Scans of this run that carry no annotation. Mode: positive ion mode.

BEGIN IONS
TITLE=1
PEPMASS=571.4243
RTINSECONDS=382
85.0999 4
87.0435 1
89.0589 14
102.0663 1
121.0646 2
127.1459 1
133.0856 13
134.0889 2
146.0936 2
155.0987 2
165.0903 1
166.0911 1
177.1113 8
199.1267 2
210.1149 1
221.1380 3
227.2003 100
228.2029 14
229.2058 2
243.1549 2
247.2064 3
265.1626 2
276.1560 1
291.2312 3
359.2822 1
499.2836 2
553.3950 17
554.3968 4
559.8718 2
560.3840 2
560.8772 1
562.3532 4
562.8556 2
568.3918 3
568.8915 2
571.4227 10
END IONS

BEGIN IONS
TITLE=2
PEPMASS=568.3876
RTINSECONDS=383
85.1004 2
87.0429 2
89.0589 8
103.0355 1
121.0643 2
127.1492 1
133.0852 10
134.0883 1
165.0894 1
177.1135 5
210.1173 1
221.1388 2
227.2001 100
228.2047 11
247.2057 3
265.1700 1
291.2329 3
359.2833 1
495.2510 1
496.8120 2
497.3057 1
553.3963 14
554.3946 2
559.8743 4
560.3794 3
560.8827 1
562.3555 3
562.8615 1
565.3033 1
565.9986 1
566.3249 1
568.3861 4
END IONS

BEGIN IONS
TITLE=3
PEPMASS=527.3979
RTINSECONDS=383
85.1003 2
87.0431 1
89.0585 10
121.0642 2
127.1484 2
133.0855 9
144.0789 1
165.0894 2
166.0926 1
177.1125 5
184.0739 1
199.1221 1
221.1383 2
227.2005 100
228.2036 13
229.2060 2
247.2044 2
291.2297 2
509.3672 17
510.3727 5
511.3695 1
515.8466 1
516.3557 2
518.3253 2
527.3956 5
END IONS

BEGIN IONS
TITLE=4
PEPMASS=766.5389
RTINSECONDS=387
85.0992 5
87.0419 6
89.0581 13
121.0630 4
131.0683 3
133.0860 23
135.0811 2
147.0805 3
165.0904 4
175.0979 2
177.1107 8
221.1358 2
247.2060 16
248.2093 3
273.2209 2
291.2312 12
292.2334 3
323.1698 2
335.2573 2
357.2769 4
358.2807 3
375.2877 3
376.2955 2
392.3179 3
393.2407 2
395.2529 8
397.2695 50
398.2744 6
449.2603 4
685.3765 3
749.5038 5
750.5192 3
758.9831 2
763.4856 6
764.4066 2
766.5299 100
END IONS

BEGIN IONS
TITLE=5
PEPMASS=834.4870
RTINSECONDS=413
89.0574 28
121.1040 20
131.0721 17
131.0839 22
133.0852 38
135.1162 17
145.1014 26
147.1156 23
155.0717 20
159.1173 38
161.1319 39
171.1166 18
173.1325 25
177.1113 35
183.1136 21
187.1527 24
213.1669 16
227.1809 16
337.2904 36
397.3149 35
517.3473 19
519.3633 18
539.3362 34
577.3716 16
599.3539 28
659.3701 20
697.4136 17
719.3962 32
755.4465 15
757.4478 16
758.4438 21
777.4498 24
778.4414 22
779.4121 52
832.5117 24
834.4932 100
END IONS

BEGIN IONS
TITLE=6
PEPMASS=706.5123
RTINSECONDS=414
85.1053 11
89.0595 21
102.0664 11
121.0669 17
133.0832 38
135.1151 16
157.0901 12
157.1058 11
161.1351 14
163.1506 11
170.1086 13
175.1456 12
177.1102 34
189.1632 13
191.1587 11
209.1138 11
247.2086 18
256.2135 12
273.2023 15
279.2272 14
283.2223 12
283.2398 17
291.2315 30
311.2056 11
369.2153 11
562.3614 16
566.5573 13
569.3221 11
589.3229 13
616.7652 15
653.0659 11
689.4831 12
693.4172 12
704.2581 11
704.4880 20
706.5125 100
END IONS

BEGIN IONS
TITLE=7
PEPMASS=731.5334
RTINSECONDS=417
87.0426 3
89.0589 7
91.0521 2
109.1018 3
118.0848 2
119.0893 2
121.0986 2
133.0842 11
161.1299 2
171.1480 2
177.1135 8
177.1698 3
201.1654 3
235.0807 3
255.2318 100
256.2354 19
291.2267 2
299.2621 3
311.2742 5
371.2906 2
415.2365 2
431.3159 4
489.8071 2
491.3395 2
507.2752 3
544.2399 2
551.3629 3
552.3572 3
573.2407 2
611.3711 3
655.3630 3
671.4000 2
672.4086 3
713.5094 6
728.5009 2
731.5374 19
END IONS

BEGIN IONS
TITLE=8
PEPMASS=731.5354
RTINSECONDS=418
87.0411 3
89.0577 10
119.0859 2
133.0840 9
147.1212 3
171.1148 2
175.0944 2
177.1110 5
183.1123 2
221.1398 3
253.2135 2
255.1950 3
255.2332 100
256.2364 15
257.2353 2
291.2288 2
311.1975 2
311.2709 6
371.2954 4
374.3072 2
431.3446 3
491.3267 3
492.3470 2
551.3616 4
611.3759 3
612.3847 2
639.4215 2
671.4006 3
672.4127 2
713.5004 14
714.5104 6
715.5070 3
728.3708 2
728.4564 3
729.9828 2
731.5357 39
END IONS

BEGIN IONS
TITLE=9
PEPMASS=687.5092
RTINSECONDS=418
89.0583 7
119.0837 1
133.0866 13
159.1180 1
171.1101 1
175.0980 1
177.1123 5
182.9780 1
255.2316 100
256.2348 18
257.2365 3
265.1655 2
283.1768 2
411.2990 1
565.5010 1
669.4747 11
670.4902 5
671.4921 1
675.1352 1
684.3330 1
684.3965 2
684.4833 2
684.9714 1
685.3958 2
685.4802 1
687.5114 19
END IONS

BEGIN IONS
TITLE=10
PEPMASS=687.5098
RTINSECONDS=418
81.0678 2
87.0425 1
89.0589 8
132.1018 1
133.0856 7
161.1317 1
177.1129 3
221.1357 2
239.1597 2
255.2319 100
256.2363 18
257.2388 4
265.1602 1
291.2234 1
299.2596 1
371.2327 1
493.3543 2
669.4802 12
670.4815 5
680.9227 1
684.4150 1
684.4767 2
685.4234 1
685.5022 1
687.5097 34
END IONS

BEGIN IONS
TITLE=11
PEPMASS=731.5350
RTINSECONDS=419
87.0450 6
89.0596 21
95.0852 3
107.0859 3
109.0988 3
117.0905 4
121.0671 4
121.1028 4
133.0834 14
134.0863 3
147.1132 3
162.1358 3
163.1469 3
173.1321 4
177.1092 4
177.1592 3
199.1507 5
211.2027 3
215.1869 3
219.1322 4
255.2311 100
256.2352 26
257.2384 3
311.2751 7
431.3143 4
507.2768 4
551.3566 5
611.3702 6
671.4041 7
672.3937 5
713.5103 11
728.4191 4
728.5090 3
729.0020 4
729.9765 6
731.5357 28
END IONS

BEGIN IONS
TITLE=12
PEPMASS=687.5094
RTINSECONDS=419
81.0689 2
85.1028 1
89.0584 5
117.0921 2
123.0839 1
133.0546 1
133.0865 7
163.1419 1
177.1072 3
177.1274 1
199.1257 1
219.1159 1
221.1316 1
225.1647 1
247.1999 1
255.2317 100
256.2343 20
257.2389 2
265.1534 1
323.1941 1
387.3125 2
458.7879 1
541.9585 1
581.3177 1
581.4455 1
641.3970 1
669.3724 1
669.4792 11
670.4914 2
684.5001 1
684.9981 1
685.4031 2
685.4928 2
685.7875 1
687.5060 15
END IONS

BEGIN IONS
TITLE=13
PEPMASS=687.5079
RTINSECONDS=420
89.0591 9
95.0848 2
109.0989 2
115.0778 1
133.0834 6
137.1331 2
144.0796 2
171.1283 1
173.1310 2
175.0971 2
177.1116 6
187.1460 2
188.1058 2
205.0722 1
211.0599 1
221.1386 2
255.2314 100
256.1693 2
256.2370 12
257.2373 3
291.2328 2
365.2208 2
382.7559 1
385.2149 1
468.4861 2
486.9651 1
582.8268 2
625.4645 2
669.4824 12
670.4800 3
671.4862 3
684.4109 2
684.4744 3
685.4688 2
685.9599 3
687.5132 14
END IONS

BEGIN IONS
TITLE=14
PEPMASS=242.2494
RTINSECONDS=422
75.0629 3
85.0999 11
99.1155 2
133.0963 2
142.1542 2
145.1042 4
193.0442 2
200.1979 3
242.2495 100
END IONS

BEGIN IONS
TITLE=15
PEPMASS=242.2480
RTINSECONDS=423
81.0627 3
85.0996 14
116.1421 4
181.0449 2
226.1905 2
242.2492 100
END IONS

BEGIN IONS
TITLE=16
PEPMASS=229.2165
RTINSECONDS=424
81.0702 6
84.0883 7
85.0991 13
97.0603 6
102.0926 6
103.0720 13
117.0899 4
128.9489 7
145.1252 4
149.1154 5
151.1471 5
159.1375 5
163.1543 4
164.9281 5
172.0948 6
187.1720 4
192.1899 7
211.1089 8
229.2176 100
END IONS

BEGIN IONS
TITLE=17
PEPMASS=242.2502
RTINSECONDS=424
109.0983 3
128.1509 3
133.1020 4
135.0793 4
219.2516 5
220.0305 5
225.1948 3
242.2479 100
END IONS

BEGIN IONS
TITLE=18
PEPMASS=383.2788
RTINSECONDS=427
99.1206 15
122.1023 14
147.1166 23
149.0090 19
161.0978 18
163.1495 13
166.0935 14
172.1417 16
203.1211 13
210.1894 14
279.2231 16
280.1881 14
304.1668 18
321.2401 23
321.2852 10
327.0777 12
329.1017 12
345.2635 20
358.0647 27
359.3211 17
364.3284 13
365.3107 27
366.2688 14
381.1912 20
381.2217 25
381.2630 100
381.3329 50
END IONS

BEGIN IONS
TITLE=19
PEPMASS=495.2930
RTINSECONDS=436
89.0622 6
106.0633 6
107.0896 9
121.1038 15
133.0841 14
135.1204 6
152.0664 7
157.1375 8
177.1193 6
184.0725 7
190.0579 6
194.0458 8
207.1705 6
215.1186 6
218.2014 7
230.2064 7
232.1324 6
233.2274 14
234.2359 6
235.2385 7
240.2661 6
281.2477 6
289.2149 6
346.2662 7
357.2395 9
373.1659 6
375.2858 17
417.3324 6
435.2659 10
457.3424 7
469.2314 7
475.3871 7
492.3035 6
493.3141 20
493.3891 8
495.2974 100
END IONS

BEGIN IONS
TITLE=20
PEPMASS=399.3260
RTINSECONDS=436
87.0416 11
105.0661 7
121.0962 9
123.1093 8
123.1223 11
128.1134 8
135.1169 16
147.1170 11
149.0634 7
149.1303 17
150.0570 10
150.1291 7
151.1505 9
161.0952 10
163.1468 9
170.1085 7
173.1371 14
175.1146 13
175.1456 13
176.1179 8
177.1210 7
203.1386 9
204.1797 8
216.0126 9
223.1694 9
239.0801 17
239.2299 10
300.2677 7
301.1235 9
352.4003 9
357.2138 10
371.2980 7
381.2969 12
397.2540 14
397.3770 13
399.3213 100
END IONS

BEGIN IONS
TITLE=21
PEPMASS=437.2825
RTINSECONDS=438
81.0621 18
85.0999 15
98.9831 100
116.9969 45
149.0536 15
151.0761 23
153.1281 25
160.1304 23
171.1705 20
175.0922 19
180.0929 14
182.0832 13
183.0498 17
195.1150 11
203.0482 11
205.1875 22
218.1673 23
235.2478 17
249.1848 13
254.2133 16
261.1485 17
309.1867 17
317.2074 17
317.2377 13
341.2829 14
348.0065 13
349.2558 13
352.1935 11
375.2912 25
377.2520 22
378.2438 15
393.3356 12
401.2332 15
401.3356 14
421.3259 14
434.8207 19
END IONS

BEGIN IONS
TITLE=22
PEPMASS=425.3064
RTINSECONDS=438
81.0680 8
99.0794 9
107.0853 8
121.1034 9
133.0837 6
145.0982 9
155.1096 13
157.1030 7
158.8203 6
166.0505 6
173.0993 7
175.1281 10
178.1708 8
188.1533 6
193.1529 7
194.1319 8
195.1145 8
199.1470 9
201.1669 6
210.9675 6
214.1316 6
231.1782 7
237.2080 8
249.2595 6
253.2090 6
267.1745 5
270.1947 6
275.2316 11
305.2421 6
315.2621 6
349.3267 11
385.1851 6
407.2878 8
423.2654 16
423.3632 6
425.3043 100
END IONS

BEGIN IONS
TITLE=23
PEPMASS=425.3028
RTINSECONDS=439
79.0534 5
81.0695 7
109.0961 7
113.0934 5
120.0803 6
121.0660 7
133.0856 7
135.1132 7
137.1407 11
143.1074 6
147.0792 4
152.1508 5
156.1102 6
159.1174 8
161.1275 8
165.1006 5
166.0858 11
175.1367 9
177.1055 8
184.1141 4
235.1305 11
255.2226 12
289.2494 4
296.0897 5
304.2038 8
304.2718 12
305.2765 6
306.2118 7
369.2401 6
389.2514 7
404.3188 7
405.3503 9
423.2003 6
425.3031 100
END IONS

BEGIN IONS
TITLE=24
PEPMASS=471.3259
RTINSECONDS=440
83.0495 4
84.0878 4
94.0713 3
95.0131 4
95.0780 4
111.1143 5
131.0721 4
132.0771 3
137.0917 4
137.1315 3
162.0968 4
173.1270 3
179.1833 4
193.1231 4
201.1344 3
218.2005 4
233.2245 6
264.2679 3
287.1281 4
327.2661 3
337.2600 6
351.0067 3
352.2096 4
363.1562 3
363.2581 4
413.3283 7
421.3477 4
427.3252 4
432.1764 4
452.3322 6
455.3561 7
457.2857 4
459.1912 3
468.3104 6
468.4529 3
471.3290 100
END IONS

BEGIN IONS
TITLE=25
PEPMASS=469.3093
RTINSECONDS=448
95.0842 23
134.0863 15
137.0909 15
171.1383 19
179.1456 15
184.2152 25
188.0336 16
188.1219 13
203.1772 28
212.9587 14
219.1294 24
222.1443 21
239.1442 16
240.1474 12
263.2380 15
279.2265 19
283.2664 57
284.1237 21
289.2870 17
298.2108 14
299.2557 16
302.3005 16
313.2863 16
329.1943 20
341.2741 15
342.2901 14
346.7016 15
362.1990 14
377.2035 14
449.3578 14
450.3656 12
451.2768 21
466.2808 30
466.3750 57
467.2665 12
469.3111 100
END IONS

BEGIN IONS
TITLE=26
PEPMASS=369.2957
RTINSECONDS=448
95.0865 11
97.0682 10
97.0996 9
105.0699 9
117.0739 11
123.1174 6
135.1151 6
147.1195 8
149.0608 9
151.1468 7
161.1298 7
177.1604 6
187.1451 5
198.0770 10
201.1642 5
208.2172 9
233.2285 11
259.2441 9
324.3226 7
326.3331 9
367.3372 7
369.2966 100
END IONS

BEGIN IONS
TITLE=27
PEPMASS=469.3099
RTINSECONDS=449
111.0433 31
117.0533 22
117.0701 19
126.0478 25
135.0753 28
147.0657 32
155.1806 25
157.0858 19
159.0878 33
173.1297 35
175.1465 33
176.1209 25
191.0689 27
205.1117 37
227.0059 26
229.1265 27
236.0929 23
251.1262 24
254.0346 23
283.2729 40
300.1314 21
300.2661 24
310.8263 21
322.3107 25
341.2781 26
351.2125 38
405.3635 20
407.2383 23
421.3534 39
425.3626 21
430.2351 23
467.1528 33
467.3031 58
467.3464 22
467.3780 37
469.3102 100
END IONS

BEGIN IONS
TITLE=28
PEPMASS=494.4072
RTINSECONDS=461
84.0864 1
89.0583 2
103.0779 2
117.0920 1
119.0845 1
124.0793 1
125.0627 1
130.0914 1
133.0739 1
140.0806 2
157.1021 1
169.0914 2
212.2340 1
233.1830 1
240.9679 1
263.9485 2
264.2718 1
265.2715 1
281.1351 1
283.2634 100
284.2664 20
285.2743 2
317.3391 2
324.2870 4
327.3005 2
328.2948 1
347.2877 1
436.3203 1
453.4042 6
454.4102 3
455.4150 2
475.3521 1
477.3223 1
477.3723 11
478.3819 4
494.4056 7
END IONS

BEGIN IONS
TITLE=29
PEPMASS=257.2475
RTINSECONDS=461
81.0683 5
83.0828 10
85.0983 3
88.0749 10
89.0591 5
95.0829 4
97.0630 10
103.0748 8
117.0932 7
125.1321 6
131.0989 5
135.1000 5
136.1050 5
153.1021 3
153.1187 5
173.1523 3
177.1603 4
187.1694 3
201.1792 4
202.8958 6
215.2021 6
216.1958 4
239.1501 3
244.0749 5
257.2493 100
END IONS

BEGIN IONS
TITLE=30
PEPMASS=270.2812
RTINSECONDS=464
85.0991 7
95.0738 3
99.1151 3
111.1132 4
125.1313 5
131.0553 6
141.1652 5
251.2011 3
255.0828 4
270.2773 100
END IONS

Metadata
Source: Homo sapiens
MS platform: maXis
Study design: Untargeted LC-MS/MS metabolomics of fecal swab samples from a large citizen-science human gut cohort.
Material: feces
Extract: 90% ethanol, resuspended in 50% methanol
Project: AmericanGut3K dataset
MassIVE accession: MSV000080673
